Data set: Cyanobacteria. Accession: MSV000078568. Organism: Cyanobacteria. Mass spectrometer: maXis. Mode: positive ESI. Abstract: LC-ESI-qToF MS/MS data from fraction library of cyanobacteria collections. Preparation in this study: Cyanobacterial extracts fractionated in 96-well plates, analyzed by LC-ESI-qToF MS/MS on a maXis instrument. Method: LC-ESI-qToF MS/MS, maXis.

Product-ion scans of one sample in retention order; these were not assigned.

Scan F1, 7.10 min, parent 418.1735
80.051;74|170.948;79|174.026;72|216.923;78|269.979;85|282.903;76|292.073;74|300.198;95|306.927;83|317.211;76|341.138;81|356.188;100|357.861;81|359.301;74|374.719;88|385.769;81|401.153;72|415.202;79

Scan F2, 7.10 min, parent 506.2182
115.898;25|147.124;23|196.143;25|288.929;23|292.187;59|302.073;23|320.124;24|354.171;24|355.078;23|374.261;22|387.682;29|392.237;38|396.160;86|396.659;29|398.667;23|406.256;100|407.259;60|468.794;23

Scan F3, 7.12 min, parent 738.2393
193.104;10|195.078;10|268.131;16|289.135;9|298.140;9|310.196;12|310.228;13|321.254;10|372.164;11|374.169;9|443.218;9|654.832;9|720.359;100|721.362;49|721.487;10|722.361;50|723.369;26|735.439;11

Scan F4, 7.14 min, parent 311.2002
124.878;40|148.002;36|151.070;31|161.097;37|174.939;37|180.140;40|227.908;31|237.097;36|252.107;29|257.191;27|266.980;26|269.198;35|285.863;35|295.224;28|296.295;30|309.138;45|309.201;100|309.243;36

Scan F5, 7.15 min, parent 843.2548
359.162;75|392.192;51|489.209;55|553.188;52|609.234;52|613.243;47|613.312;61|676.336;49|681.243;48|689.336;73|693.296;53|695.266;52|729.384;48|775.366;53|807.371;57|808.371;100|825.401;61|826.393;61

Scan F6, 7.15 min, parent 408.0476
95.084;13|116.050;13|159.118;15|161.094;15|196.082;15|253.192;15|281.123;18|334.168;23|336.167;26|339.205;31|370.144;85|371.151;17|372.143;40|374.143;27|405.822;16|405.862;14|406.122;100|406.252;19

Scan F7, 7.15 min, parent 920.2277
197.112;63|213.101;68|293.169;68|346.237;64|358.819;56|374.142;57|651.268;63|662.236;57|677.837;59|698.223;60|725.445;63|736.899;59|768.522;61|788.329;65|821.306;67|824.792;93|858.397;100|902.364;88

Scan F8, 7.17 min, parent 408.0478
109.104;10|160.085;10|175.012;9|189.042;9|196.067;8|263.125;8|267.139;9|313.854;9|334.173;27|336.176;9|364.065;8|365.129;9|370.148;44|371.150;26|372.142;43|373.141;14|374.139;15|406.121;100

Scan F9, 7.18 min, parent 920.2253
154.120;73|158.977;88|257.149;82|268.161;78|270.974;70|276.104;75|308.148;72|335.153;77|442.259;72|447.842;90|510.296;72|519.235;78|609.165;75|677.967;100|797.596;82|841.375;77|897.995;73|916.412;100

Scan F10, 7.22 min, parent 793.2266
147.047;12|226.957;8|290.158;9|333.159;9|339.194;8|381.031;9|387.181;8|435.281;8|447.913;8|449.194;9|471.261;9|550.220;8|691.298;100|692.302;37|693.294;37|694.299;12|765.329;13|775.359;15

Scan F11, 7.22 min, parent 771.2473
154.122;29|172.024;32|265.046;36|277.084;26|359.161;85|369.236;31|377.169;100|378.172;36|409.202;56|503.198;28|583.213;28|621.254;28|675.353;27|703.338;42|704.339;28|721.347;28|735.360;32|753.374;35

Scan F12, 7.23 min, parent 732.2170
97.069;11|116.070;22|170.082;56|184.095;12|270.131;14|276.159;16|278.088;10|310.079;17|311.086;14|330.169;17|331.181;14|366.147;16|385.235;14|714.335;100|715.339;31|716.328;29|717.333;14|729.565;9

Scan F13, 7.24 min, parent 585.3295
155.085;52|187.153;74|204.148;52|255.174;52|295.117;59|331.106;54|387.658;52|396.159;68|399.222;53|405.154;53|405.177;64|409.223;51|424.391;52|461.272;100|473.765;61|475.356;52|530.992;61|549.365;66

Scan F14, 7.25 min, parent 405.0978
117.072;46|125.020;44|131.081;54|141.131;41|236.056;56|240.041;41|261.130;42|267.056;42|273.095;51|303.076;97|304.144;44|361.109;51|366.122;66|368.110;100|378.654;47|396.159;66|396.658;42|405.093;42

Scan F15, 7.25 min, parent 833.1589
269.194;14|561.158;16|686.243;16|713.214;23|715.212;14|731.228;15|732.232;18|733.241;32|787.314;30|790.299;20|797.281;17|802.288;22|815.295;100|816.285;37|817.289;59|818.321;15|819.282;20|819.323;20

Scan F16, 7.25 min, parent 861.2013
152.081;4|443.225;4|517.124;4|521.108;5|691.297;6|714.277;5|793.122;5|793.365;100|794.374;62|795.364;48|796.363;10|797.340;6|797.374;9|815.345;7|842.446;7|843.439;4|857.314;5|859.542;5

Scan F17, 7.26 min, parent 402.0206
111.120;28|154.120;26|210.038;36|233.003;27|235.115;29|238.038;26|240.025;31|271.098;42|288.148;26|311.294;35|312.125;26|330.138;46|337.245;27|345.137;26|353.026;27|396.166;100|396.652;60|400.377;62

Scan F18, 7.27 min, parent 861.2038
314.280;3|518.124;3|519.103;5|552.138;3|559.136;3|691.291;3|712.287;3|793.368;100|793.755;3|794.371;28|794.529;3|795.366;30|796.367;4|797.362;4|815.345;4|816.349;4|817.350;4|843.472;4

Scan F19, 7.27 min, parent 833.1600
471.131;31|560.165;27|562.162;30|633.156;24|685.261;27|715.224;34|731.237;61|733.241;44|743.273;37|747.462;24|789.260;26|789.313;72|790.317;25|797.288;31|815.289;89|816.307;100|817.285;42|818.299;30

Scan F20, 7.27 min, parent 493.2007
111.043;39|135.126;41|136.993;100|138.971;46|154.134;45|186.133;41|187.153;46|194.999;53|200.985;41|249.133;42|251.025;40|264.197;41|300.066;46|350.186;41|353.156;43|405.171;46|413.343;43|490.401;49

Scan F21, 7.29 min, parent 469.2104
95.049;32|111.042;32|251.132;34|280.002;34|285.139;33|305.147;36|332.948;34|402.260;36|411.254;50|412.279;34|421.338;32|424.156;43|428.184;32|432.040;32|437.269;100|439.283;38|462.759;38|467.290;32

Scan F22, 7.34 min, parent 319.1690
109.067;34|133.058;22|146.106;25|157.100;23|161.133;25|166.029;22|188.128;23|196.156;21|211.059;27|219.172;27|239.137;29|257.176;22|260.184;25|274.251;28|300.158;22|300.248;20|317.114;22|317.210;100

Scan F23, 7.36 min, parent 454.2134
171.142;27|183.070;24|186.035;25|285.105;25|286.219;47|317.210;30|373.274;26|380.144;23|385.236;28|394.183;34|402.264;23|405.214;25|418.686;26|420.043;100|421.041;45|422.039;81|436.283;37|452.348;59

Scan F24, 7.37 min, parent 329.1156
91.053;51|119.085;28|121.104;29|135.079;29|139.977;28|147.121;27|155.081;30|157.125;31|159.122;31|161.106;30|161.131;30|171.114;28|214.170;34|217.046;42|217.194;100|281.191;36|326.253;30|327.232;29

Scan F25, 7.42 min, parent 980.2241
172.134;37|281.124;27|359.158;36|377.167;68|391.189;45|551.184;25|583.207;61|593.228;27|621.268;37|653.279;25|663.341;31|703.337;98|707.372;33|721.342;39|735.362;100|753.371;84|952.423;25|978.429;35

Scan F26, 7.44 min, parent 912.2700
345.142;53|347.191;48|363.156;87|395.184;81|508.190;46|521.204;46|675.310;45|693.317;53|694.302;49|756.275;94|794.320;73|826.352;53|827.361;43|862.384;93|863.394;68|876.408;51|894.417;100|895.409;48

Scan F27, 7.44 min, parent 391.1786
117.070;17|121.102;23|139.149;18|167.049;18|177.126;17|182.083;21|255.144;19|260.123;18|262.180;100|262.229;21|263.185;19|287.090;21|319.211;20|320.228;20|349.183;18|373.212;17|374.312;21|388.303;22

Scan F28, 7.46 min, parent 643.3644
163.114;59|227.009;58|285.014;60|315.154;67|319.222;85|327.249;64|341.178;75|344.226;100|346.119;58|347.193;68|458.896;60|551.301;55|553.390;59|558.861;70|563.334;59|628.291;59|639.403;65|641.307;82

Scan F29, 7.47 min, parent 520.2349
123.125;17|156.072;18|191.122;15|193.075;15|205.155;17|226.946;14|261.093;14|277.217;14|292.187;69|293.188;36|319.224;15|346.215;17|354.120;14|406.258;100|407.256;37|451.303;19|494.779;15|518.368;19

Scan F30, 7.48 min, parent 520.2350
111.084;8|217.124;10|217.194;10|287.189;8|292.191;73|293.191;33|388.198;8|391.183;9|401.793;9|404.198;8|406.257;100|407.263;30|408.265;15|413.674;9|479.171;9|480.274;9|513.242;10|517.373;13

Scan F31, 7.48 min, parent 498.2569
116.070;17|198.140;16|220.952;15|224.202;42|225.212;18|236.964;18|252.197;98|253.200;22|254.202;17|263.072;18|280.134;15|288.188;18|320.237;16|344.208;100|345.208;28|366.264;98|367.272;49|461.040;17

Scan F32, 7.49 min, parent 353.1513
99.066;71|123.081;61|132.071;57|165.162;58|170.048;81|174.112;57|197.206;59|219.128;61|229.203;57|251.134;59|254.195;58|267.167;61|292.259;68|296.303;58|307.121;67|318.153;70|342.263;67|351.187;100

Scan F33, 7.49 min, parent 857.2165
158.966;22|266.286;21|292.264;23|294.119;21|353.208;21|357.149;23|420.178;24|442.253;21|464.329;24|534.246;100|536.258;24|542.301;21|542.344;21|613.213;28|614.241;25|630.780;22|854.513;37|855.597;22

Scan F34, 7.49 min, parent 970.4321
211.152;63|226.948;100|242.922;77|309.203;81|336.654;63|337.289;64|341.181;69|597.316;66|671.337;79|712.330;71|734.208;63|832.538;71|926.488;81|942.588;66|966.515;76|966.608;67|967.437;83|967.684;69

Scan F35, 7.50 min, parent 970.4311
224.161;44|265.965;47|323.200;100|338.119;44|362.918;43|375.145;51|405.018;49|407.103;49|501.245;48|523.311;50|591.325;43|632.326;46|641.839;44|705.651;43|931.764;44|948.548;57|966.592;50|967.499;71

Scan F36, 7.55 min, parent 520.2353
273.180;6|292.189;58|293.191;10|406.257;100|407.259;25|408.263;4

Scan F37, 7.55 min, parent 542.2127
273.181;4|314.172;100|315.173;11|316.176;4|428.238;43|429.241;9

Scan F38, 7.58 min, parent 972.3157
359.162;47|377.172;70|409.195;69|523.204;47|553.231;48|554.244;47|663.331;51|675.320;40|707.325;51|709.331;43|725.346;45|842.349;57|904.433;91|922.452;57|936.454;94|954.480;100|955.473;85|956.463;40

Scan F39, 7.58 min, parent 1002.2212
273.189;9|325.126;7|415.205;9|416.215;7|562.966;8|663.242;7|676.373;7|912.360;10|913.359;13|934.411;100|935.405;38|936.409;28|937.409;12|994.457;8|997.469;31|998.472;27|999.460;22|1000.475;7

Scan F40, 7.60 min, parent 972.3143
172.023;39|377.171;72|409.193;55|476.185;43|535.226;42|536.212;45|613.315;40|619.288;42|657.294;47|689.321;40|707.327;45|725.343;60|822.351;50|904.437;45|922.446;46|937.458;48|954.465;66|955.476;100

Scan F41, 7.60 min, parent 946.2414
189.095;58|191.015;32|225.220;36|226.944;51|467.109;34|497.878;36|542.909;32|615.421;36|627.343;35|727.322;64|746.293;43|848.333;77|849.342;42|866.391;35|884.385;36|907.345;34|928.398;100|944.513;51

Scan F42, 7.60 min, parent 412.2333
111.079;10|143.035;9|144.101;16|145.096;9|153.125;10|177.128;9|209.190;13|210.121;12|215.181;8|224.207;8|228.204;9|252.210;10|273.141;9|306.243;10|327.044;9|351.135;9|352.285;100|353.288;15

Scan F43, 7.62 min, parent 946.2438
173.055;37|257.151;36|262.916;37|284.906;38|393.176;38|434.300;36|477.138;38|671.249;37|798.586;38|816.294;49|821.338;39|845.359;62|848.365;38|848.434;37|925.509;38|928.393;100|929.418;42|943.973;48

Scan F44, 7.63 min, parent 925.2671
164.117;10|175.114;11|184.072;11|226.948;9|265.043;9|273.177;10|305.226;10|323.187;9|380.238;12|424.229;10|677.988;10|737.288;9|830.333;9|849.315;9|908.399;10|922.006;100|923.014;31|923.648;10

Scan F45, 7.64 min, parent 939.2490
673.284;5|748.320;4|835.325;4|836.309;3|873.406;4|874.406;4|904.376;5|916.394;4|917.405;5|919.400;5|934.405;26|935.406;100|936.407;88|937.409;33

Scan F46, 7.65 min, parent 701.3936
128.950;78|226.949;67|295.160;70|333.249;87|374.267;65|408.687;77|433.033;65|488.392;65|495.267;74|532.422;100|545.848;68|551.343;65|566.878;67|570.370;87|632.192;65|650.158;72|672.307;75|701.387;74

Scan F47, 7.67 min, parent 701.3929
91.055;57|105.069;53|132.090;53|149.063;71|158.965;47|165.090;62|226.949;100|251.081;50|252.132;47|255.142;53|298.232;49|354.931;50|360.217;62|413.177;60|414.828;47|427.334;45|610.381;46|631.418;49

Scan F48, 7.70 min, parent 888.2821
415.883;18|424.886;18|425.330;16|445.293;16|459.209;17|650.281;18|651.265;100|653.263;28|705.388;16|707.446;20|769.352;16|844.421;19|852.465;36|852.516;22|873.212;18|884.399;33|884.466;20|886.492;18

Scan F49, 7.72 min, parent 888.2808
213.964;35|216.158;31|468.177;31|541.669;30|619.243;30|642.339;47|651.262;100|652.269;67|653.265;64|654.270;35|678.271;30|808.424;47|830.480;29|844.414;33|852.455;84|853.482;70|870.552;30|884.395;34

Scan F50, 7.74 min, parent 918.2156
226.956;43|265.975;53|288.918;48|397.090;45|418.883;43|535.412;56|575.315;48|582.257;70|619.827;45|659.202;48|780.336;44|798.297;53|808.256;50|817.651;47|857.375;44|882.374;56|915.507;69|916.431;100

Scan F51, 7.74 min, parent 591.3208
109.032;12|145.106;10|196.129;8|253.204;8|265.204;8|275.090;8|315.845;8|317.190;9|354.159;8|359.229;9|397.364;9|411.365;100|412.365;57|412.413;14|429.372;16|550.280;8|552.200;9|562.723;8

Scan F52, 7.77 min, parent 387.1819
186.098;13|195.103;15|204.110;14|217.120;49|218.128;19|219.129;15|221.119;16|258.159;100|259.166;24|261.151;18|275.161;12|287.161;19|290.146;19|299.160;88|301.180;13|369.238;19|371.264;13|385.289;20

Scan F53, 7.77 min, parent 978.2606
151.113;41|276.914;40|330.929;45|341.042;37|387.255;72|437.197;39|460.251;38|480.210;37|849.389;43|869.114;39|879.347;47|917.447;44|919.472;45|950.439;62|951.449;100|960.492;44|967.761;39|976.398;45

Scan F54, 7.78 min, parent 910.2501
155.075;12|226.948;14|281.135;13|375.153;50|496.345;11|501.180;12|519.199;18|615.871;10|629.285;14|654.729;12|673.279;12|846.424;25|876.376;11|892.406;100|893.399;60|894.401;51|895.400;11|896.412;13

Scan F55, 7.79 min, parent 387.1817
135.075;5|157.048;6|178.096;10|191.099;6|217.120;32|218.124;12|257.154;6|258.158;100|259.163;15|269.149;7|271.166;6|275.166;8|276.163;8|299.161;67|300.166;7|301.180;6|369.241;12|385.247;7

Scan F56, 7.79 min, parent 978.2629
163.118;21|168.075;20|264.206;22|296.167;24|387.247;29|413.011;22|498.960;25|661.298;24|692.868;21|763.310;29|815.378;24|876.455;25|916.458;100|950.433;40|951.438;29|952.482;26|961.493;23|963.498;37

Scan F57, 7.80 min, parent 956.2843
120.069;36|172.136;36|199.043;37|397.199;73|427.129;50|542.241;47|563.221;37|645.311;57|677.316;39|695.335;100|876.460;45|880.435;47|892.438;38|894.463;49|895.487;45|910.444;38|928.457;91|929.455;54

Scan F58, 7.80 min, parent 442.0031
153.020;9|254.088;10|285.129;9|291.892;9|293.183;13|327.164;9|337.272;9|338.285;10|368.127;25|370.137;19|404.106;100|405.115;14|405.681;11|406.105;68|407.104;30|408.102;36|410.100;10|440.084;16

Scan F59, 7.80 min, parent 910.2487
100.022;12|130.085;10|207.104;10|226.953;14|299.194;23|342.974;10|375.163;10|384.289;10|470.376;11|559.245;11|691.356;11|776.567;11|830.383;10|892.396;100|893.394;54|893.472;15|894.395;17|895.413;18

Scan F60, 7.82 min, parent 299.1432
95.083;32|111.113;30|121.098;30|123.121;36|135.114;50|138.986;30|139.122;42|167.145;32|206.232;30|219.209;100|220.214;49|238.220;40|241.031;31|252.205;39|256.248;33|282.050;38|283.174;30|297.301;45

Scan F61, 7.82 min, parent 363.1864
95.088;4|135.080;5|149.135;4|181.156;5|233.152;8|234.160;100|235.162;22|245.143;6|247.165;5|249.144;5|251.161;7|266.143;8|275.163;54|276.167;14|277.163;6|345.242;13|346.245;8|361.224;5

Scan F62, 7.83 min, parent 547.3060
133.087;6|139.115;5|142.057;5|183.003;5|224.150;5|282.080;7|293.179;75|294.183;23|295.188;5|299.199;9|311.190;100|312.191;23|329.203;23|330.203;15|341.160;5|497.343;6|527.345;6|545.381;8

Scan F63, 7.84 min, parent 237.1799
93.069;12|95.092;14|109.099;11|109.900;13|121.101;28|123.115;20|135.116;36|135.147;12|137.144;16|141.131;10|149.132;11|153.127;10|153.162;11|163.148;11|173.130;10|217.081;12|219.211;100|220.212;15

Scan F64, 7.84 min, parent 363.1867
123.039;9|135.081;12|223.126;10|234.160;93|235.129;29|235.162;19|247.165;15|261.147;12|263.164;11|266.150;12|275.161;100|276.162;25|306.261;9|322.278;11|343.223;9|345.240;24|346.247;13|361.257;10

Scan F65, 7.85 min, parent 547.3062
105.075;7|145.101;7|147.076;6|167.076;6|170.077;8|220.129;7|237.162;7|255.225;6|293.180;85|294.181;9|295.181;7|296.188;7|311.187;100|312.195;26|315.184;7|329.199;35|330.208;9|544.314;7

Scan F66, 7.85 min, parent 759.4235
204.115;62|227.211;62|244.115;62|259.253;61|283.147;56|285.150;52|323.107;49|337.268;57|425.220;51|438.313;51|469.350;86|481.170;51|484.164;51|670.490;52|693.445;66|746.903;62|756.959;63|757.415;100

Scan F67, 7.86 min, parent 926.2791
154.117;32|172.025;48|363.153;41|421.118;43|462.186;33|494.201;43|505.143;33|649.330;41|693.324;49|772.301;32|876.394;40|877.397;46|880.451;46|894.419;33|908.436;100|922.010;79|923.005;38|924.422;38

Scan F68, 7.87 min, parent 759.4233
210.971;91|211.159;86|236.138;100|259.118;79|259.201;77|349.159;84|351.218;77|363.258;95|381.112;91|409.263;81|411.250;86|413.270;82|464.722;88|510.164;89|672.051;84|689.353;79|736.260;81|741.371;100

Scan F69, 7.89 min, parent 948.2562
169.106;50|201.188;52|226.953;68|269.188;51|297.192;61|661.262;58|733.292;52|734.324;51|830.334;52|846.349;64|862.364;85|864.376;55|887.420;100|916.394;69|931.412;65|946.382;64|946.420;78|946.481;69

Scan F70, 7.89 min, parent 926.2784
259.922;26|364.205;28|395.181;26|465.190;26|541.206;28|543.240;32|553.208;26|693.315;28|770.293;30|808.343;51|859.602;25|869.037;27|894.418;35|908.431;41|910.426;27|922.010;100|922.526;33|923.007;65

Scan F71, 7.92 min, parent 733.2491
162.803;89|177.005;80|231.121;100|282.004;85|318.120;85|334.974;89|367.285;89|373.269;94|388.251;89|390.234;83|401.217;81|469.389;87|557.267;91|634.088;89|691.855;83|730.520;96|731.390;93|731.556;81

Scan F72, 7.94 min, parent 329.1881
110.109;75|117.073;62|118.080;63|135.078;66|145.104;64|147.115;100|159.117;79|187.151;97|195.139;85|199.110;69|201.186;77|227.185;70|259.184;76|273.186;69|285.225;85|286.273;63|286.308;84|327.276;68

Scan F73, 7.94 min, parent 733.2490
86.997;61|130.156;44|199.151;45|200.031;54|226.951;50|259.135;59|308.096;39|342.224;39|345.246;39|363.171;41|369.239;100|387.249;60|454.304;43|685.344;42|692.397;43|694.296;39|730.354;45|731.462;42

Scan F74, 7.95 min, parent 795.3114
203.067;35|219.209;39|229.114;43|235.153;35|280.106;37|288.196;35|299.193;39|316.107;37|387.245;38|395.270;37|429.235;41|461.167;42|723.500;100|724.504;36|759.477;57|761.476;55|776.359;35|793.362;42
